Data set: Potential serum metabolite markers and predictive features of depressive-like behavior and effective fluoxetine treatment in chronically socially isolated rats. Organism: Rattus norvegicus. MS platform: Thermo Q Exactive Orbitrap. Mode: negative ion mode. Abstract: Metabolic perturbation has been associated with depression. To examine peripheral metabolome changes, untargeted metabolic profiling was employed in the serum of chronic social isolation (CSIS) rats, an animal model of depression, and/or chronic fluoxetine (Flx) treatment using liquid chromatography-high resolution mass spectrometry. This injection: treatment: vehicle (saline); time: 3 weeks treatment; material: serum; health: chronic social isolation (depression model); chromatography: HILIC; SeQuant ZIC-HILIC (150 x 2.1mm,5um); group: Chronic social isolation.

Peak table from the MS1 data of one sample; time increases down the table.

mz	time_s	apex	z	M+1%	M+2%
159.1038	479	2.0e4	-	-	-
311.1685	479	1.9e4	-	-	-
127.0414	479	1.9e4	-	-	-
182.0468	479	1.8e4	-	-	-
165.0202	479	1.5e4	-	-	-
112.0166	479	1.1e4	-	-	-
173.0466	479	1.1e4	-	-	-
258.0566	483	4.2e5	-	-	-
597.3047	483	3.9e5	1	31	-
231.9319	483	3.8e5	-	-	-
595.2887	483	3.7e5	1	35	-
126.9372	483	3.4e5	-	-	-
220.0830	483	2.4e5	-	-	-
585.3049	483	1.9e5	-	-	-
118.9054	483	1.8e5	-	-	-
302.0067	483	1.7e5	-	-	-
239.0775	483	1.6e5	-	-	-
255.2325	483	9.2e4	-	-	-
161.0102	483	8.3e4	-	-	-
447.0599	483	8.1e4	1	23	-
138.0321	483	6.5e4	-	-	-
464.2787	483	5.7e4	-	-	-
152.9874	483	5.7e4	-	-	-
160.8979	483	5.2e4	-	-	-
187.9426	483	5.2e4	-	-	-
140.9874	483	5.1e4	-	-	-
162.9834	483	4.9e4	-	-	-
93.0100	483	4.3e4	-	-	-
193.0724	483	3.9e4	-	-	-
279.2325	483	3.7e4	-	-	-
100.0413	483	3.4e4	-	-	-
142.0521	483	3.3e4	-	-	-
138.8614	483	3.3e4	-	-	-
430.0315	483	3.3e4	-	-	-
146.0470	483	3.0e4	-	-	-
166.0155	483	2.9e4	-	-	-
140.0365	483	2.7e4	-	-	-
229.9373	483	2.5e4	-	-	-
118.0061	483	2.4e4	-	-	-
165.0566	483	2.2e4	-	-	-
164.8918	483	2.2e4	-	-	-
194.0828	483	2.1e4	-	-	-
137.0368	483	1.9e4	-	-	-
157.0154	483	1.9e4	-	-	-
188.0572	483	1.9e4	-	-	-
221.1550	483	1.9e4	-	-	-
233.1549	483	1.7e4	-	-	-
99.0461	483	1.7e4	-	-	-
89.0076	483	1.5e4	-	-	-
110.0010	483	1.4e4	-	-	-
92.0351	486	4.8e5	-	-	-
105.0205	486	4.8e5	-	-	-
450.2625	486	4.7e5	1	20	-
134.8661	486	4.3e5	-	-	-
242.0521	486	2.3e5	-	-	-
101.0254	486	2.2e5	-	-	-
136.8644	486	1.8e5	-	-	-
155.8752	486	1.2e5	-	-	-
490.3309	486	1.2e5	-	-	-
516.2728	486	1.1e5	-	-	-
285.0615	486	1.1e5	-	-	-
146.9397	486	9.2e4	-	-	-
89.0471	486	7.5e4	-	-	-
178.8813	486	5.9e4	-	-	-
162.8950	486	4.8e4	-	-	-
163.9093	486	4.4e4	-	-	-
130.0602	486	3.1e4	-	-	-
232.9319	486	3.0e4	-	-	-
229.9526	486	2.8e4	-	-	-
189.9324	486	2.4e4	-	-	-
208.0550	486	2.4e4	-	-	-
469.7809	486	1.7e4	-	-	-
362.8753	486	1.4e4	-	-	-
121.0421	486	1.4e4	-	-	-
82.0303	486	1.4e4	-	-	-
103.0411	489	5.3e5	-	-	-
171.1148	489	4.6e5	-	-	-
215.0334	489	4.5e5	-	-	-
71.0139	489	1.5e5	-	-	-
217.0302	489	1.3e5	-	-	-
215.0680	489	6.3e4	-	-	-
157.8730	489	5.5e4	-	-	-
635.2836	489	4.3e4	-	-	-
277.0734	489	3.2e4	-	-	-
159.8703	489	2.0e4	-	-	-
195.0516	493	9.0e4	-	-	-
89.0352	493	4.7e4	-	-	-
188.9499	493	2.6e4	-	-	-
850.5611	496	4.7e5	-	-	-
190.9292	496	2.0e5	-	-	-
840.5760	496	1.1e5	-	-	-
824.5450	496	9.4e4	-	-	-
161.0466	500	1.4e5	-	-	-
812.5811	500	1.0e5	-	-	-
111.0211	500	6.8e4	-	-	-
870.5872	500	6.4e4	1	48	-
843.5585	500	6.1e4	-	-	-
261.1248	500	6.1e4	-	-	-
171.9478	500	5.2e4	-	-	-
868.5710	500	3.7e4	-	-	-
